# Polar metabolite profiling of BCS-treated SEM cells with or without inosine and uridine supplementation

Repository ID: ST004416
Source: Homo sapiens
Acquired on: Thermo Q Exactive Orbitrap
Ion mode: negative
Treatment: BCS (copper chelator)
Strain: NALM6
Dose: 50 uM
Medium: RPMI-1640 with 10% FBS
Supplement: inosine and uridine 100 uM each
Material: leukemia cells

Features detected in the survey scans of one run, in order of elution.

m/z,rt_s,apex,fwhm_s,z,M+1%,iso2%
285.025,760,2.3e5,23,1,17,-
185.010,760,1.8e5,24,-,-,-
139.005,760,1.4e5,30,-,-,-
78.959,760,1.1e5,42,-,-,-
99.020,760,6.8e4,18,-,-,-
199.026,760,6.0e4,38,-,-,-
533.078,760,5.5e4,16,-,-,-
184.962,760,5.3e4,29,-,-,-
94.030,760,4.1e4,8,-,-,-
143.000,761,1.2e6,24,-,-,-
89.024,761,9.0e5,48,-,-,-
231.051,761,1.6e5,21,-,-,-
167.000,761,1.4e5,23,-,-,-
276.987,761,8.4e4,114,-,-,-
369.008,761,8.2e4,17,-,-,-
210.987,761,6.5e4,20,-,-,-
235.010,761,6.4e4,19,-,-,-
346.042,761,6.0e4,20,-,-,-
466.974,761,5.2e4,10,-,-,-
450.999,761,5.1e4,7,-,-,-
281.015,761,4.9e4,18,-,-,-
198.017,761,4.8e4,8,-,-,-
318.047,761,4.8e4,54,-,-,-
113.001,761,4.0e4,10,-,-,-
201.982,761,4.0e4,26,-,-,-
586.992,761,3.9e4,5,-,-,-
336.057,761,3.6e4,14,-,-,-
225.005,761,3.4e4,13,-,-,-
124.989,763,5.1e5,16,-,-,-
140.984,763,3.6e5,14,-,-,-
301.020,763,1.1e5,35,-,-,-
241.036,763,9.2e4,26,-,-,-
255.015,763,7.8e4,31,-,-,-
175.018,763,6.9e4,32,-,-,-
82.961,763,3.8e4,20,-,-,-
221.155,763,3.7e4,7,-,-,-
229.036,764,7.7e4,46,-,-,-
567.065,764,6.6e4,37,-,-,-
171.067,764,4.4e4,20,-,-,-
113.037,764,4.3e4,26,-,-,-
246.953,764,4.2e4,19,-,-,-
127.053,764,3.5e4,10,-,-,-
96.985,765,3.9e4,29,-,-,-
229.959,766,1.2e6,41,1,8,10
143.977,766,9.2e5,18,1,5,5
138.969,766,1.1e5,32,-,-,-
350.034,766,8.0e4,20,-,-,-
131.000,766,5.0e4,60,-,-,-
351.021,766,4.9e4,11,-,-,-
213.005,766,4.4e4,18,-,-,-
790.941,766,4.2e4,12,-,-,-
127.041,766,3.7e4,18,-,-,-
332.063,767,9.0e4,16,-,-,-
120.974,767,4.7e4,10,-,-,-
118.024,767,4.0e4,24,-,-,-
591.084,769,9.1e4,24,-,-,-
299.880,769,3.9e4,11,-,-,-
128.037,770,1.7e6,8,-,-,-
307.031,770,4.2e5,20,1,12,-
185.970,770,1.6e5,56,-,-,-
583.109,770,5.3e4,10,-,-,-
361.023,770,4.1e4,16,-,-,-
113.979,771,1.1e5,19,-,-,-
170.995,771,6.7e4,25,-,-,-
130.016,771,4.1e4,8,-,-,-
329.855,771,3.7e4,8,-,-,-
99.009,772,6.4e5,285,-,-,-
373.022,772,1.3e5,25,-,-,-
584.977,772,1.0e5,30,-,-,-
146.019,772,8.4e4,41,-,-,-
288.036,772,5.7e4,10,-,-,-
403.052,772,4.9e4,74,-,-,-
317.052,772,4.7e4,22,-,-,-
132.032,772,4.2e4,16,-,-,-
327.857,772,4.1e4,11,-,-,-
150.003,772,3.1e4,12,-,-,-
343.042,772,3.0e4,17,-,-,-
72.993,773,1.6e5,23,-,-,-
293.051,773,7.2e4,32,-,-,-
291.981,773,5.9e4,20,-,-,-
125.997,773,5.8e4,10,-,-,-
416.947,773,3.9e4,12,-,-,-
194.928,773,3.4e4,12,-,-,-
490.874,773,3.2e4,10,-,-,-
292.978,775,2.1e5,19,-,-,-
389.017,775,9.8e4,23,-,-,-
215.001,775,3.7e4,10,-,-,-
497.078,775,3.7e4,17,-,-,-
161.010,776,5.3e5,43,-,-,-
365.036,776,2.2e5,26,1,19,-
370.955,776,2.0e5,20,-,-,-
388.945,776,1.1e5,105,-,-,-
186.989,776,6.6e4,21,-,-,-
522.062,776,6.1e4,32,-,-,-
369.959,776,6.0e4,22,-,-,-
142.016,776,5.9e4,64,-,-,-
136.966,776,5.2e4,31,-,-,-
448.932,776,5.1e4,18,-,-,-
180.977,776,5.1e4,11,-,-,-
178.016,776,4.0e4,37,-,-,-
124.005,776,2.6e4,11,-,-,-
115.005,777,1.1e6,15,1,4,-
210.993,777,8.8e4,14,-,-,-
520.062,777,6.9e4,35,-,-,-
388.017,777,5.0e4,12,-,-,-
250.948,777,3.7e4,8,-,-,-
264.952,777,2.8e4,8,-,-,-
96.960,778,8.6e5,7,-,-,-
146.995,778,3.8e4,11,-,-,-
220.147,778,3.5e4,8,-,-,-
87.009,779,5.0e5,24,-,-,-
100.012,779,4.6e4,10,-,-,-
359.025,779,3.8e4,26,-,-,-
219.042,779,3.6e4,12,-,-,-
319.031,781,4.4e5,30,-,-,-
396.970,781,1.5e5,25,-,-,-
343.031,781,6.0e4,20,-,-,-
95.014,781,3.9e4,19,-,-,-
162.014,781,3.4e4,11,-,-,-
398.967,782,4.4e4,12,-,-,-
143.036,782,4.2e4,114,-,-,-
790.941,783,5.8e4,17,-,-,-
201.041,783,5.1e4,12,-,-,-
193.025,783,4.9e4,92,-,-,-
161.037,783,4.7e4,6,-,-,-
113.001,783,3.8e4,14,-,-,-
228.993,783,3.7e4,13,-,-,-
367.052,784,6.0e5,62,1,13,-
175.018,784,8.7e4,33,-,-,-
278.999,784,8.1e4,42,-,-,-
685.099,784,5.9e4,7,-,-,-
334.998,784,4.3e4,20,-,-,-
135.972,784,4.1e4,14,-,-,-
345.058,785,8.6e5,17,1,13,5
284.041,785,1.3e5,17,-,-,-
196.062,785,7.0e4,17,-,-,-
523.074,785,5.6e4,14,-,-,-
586.993,785,4.0e4,10,-,-,-
90.028,785,3.8e4,25,-,-,-
127.042,785,3.6e4,14,-,-,-
309.915,785,3.5e4,11,-,-,-
423.040,785,3.4e4,10,-,-,-
342.044,787,6.0e5,15,1,11,12
216.052,787,3.9e5,14,-,-,-
418.030,787,3.7e5,12,1,12,-
159.529,787,3.3e5,14,-,-,-
373.041,787,2.8e5,15,1,14,-
521.059,787,2.8e5,35,-,-,-
277.943,787,2.2e5,55,-,-,-
364.026,787,1.8e5,15,-,-,-
663.116,787,1.2e5,11,-,-,-
394.938,787,7.7e4,20,-,-,-
537.053,787,7.2e4,32,-,-,-
128.529,787,6.4e4,14,-,-,-
138.972,787,4.7e4,50,-,-,-
386.008,787,4.7e4,12,-,-,-
111.029,787,4.4e4,37,-,-,-
258.008,787,4.3e4,33,-,-,-
243.051,787,4.3e4,17,-,-,-
641.134,787,4.2e4,7,-,-,-
185.083,787,3.7e4,29,-,-,-
347.042,787,3.6e4,13,-,-,-
398.956,787,3.5e4,10,-,-,-
226.182,787,3.2e4,6,-,-,-
495.063,787,3.0e4,10,-,-,-
240.052,788,1.0e6,12,1,13,-
419.047,788,5.3e5,20,1,19,-
146.047,788,1.5e5,20,-,-,-
479.068,788,1.5e5,35,-,-,-
440.010,788,1.3e5,15,1,43,-
502.013,788,1.2e5,12,-,-,-
425.038,788,1.1e5,19,-,-,-
209.010,788,1.0e5,23,-,-,-
716.037,788,5.9e4,8,-,-,-
467.048,788,5.0e4,23,-,-,-
277.020,788,4.5e4,19,-,-,-
367.040,788,3.5e4,15,-,-,-
501.017,788,3.4e4,10,-,-,-
391.052,788,3.2e4,32,-,-,-
265.148,788,2.8e4,22,-,-,-
424.036,789,1.3e5,12,-,-,-
172.063,789,1.0e5,13,-,-,-
461.993,789,8.0e4,15,-,-,-
358.018,789,7.1e4,13,-,-,-
467.068,789,6.4e4,27,-,-,-
186.005,789,4.2e4,21,-,-,-
537.978,789,4.0e4,25,-,-,-
258.033,789,4.0e4,13,-,-,-
363.094,789,3.5e4,7,-,-,-
207.031,789,3.3e4,10,-,-,-
294.993,790,1.2e5,138,-,-,-
178.999,790,9.1e4,21,-,-,-
505.064,790,5.7e4,35,-,-,-
487.073,790,4.6e4,13,-,-,-
437.057,790,4.0e4,53,-,-,-
557.081,790,3.8e4,31,-,-,-
495.081,790,3.6e4,11,-,-,-
104.036,790,3.4e4,7,-,-,-
435.078,791,2.5e5,48,-,-,-
197.997,791,6.2e4,11,-,-,-
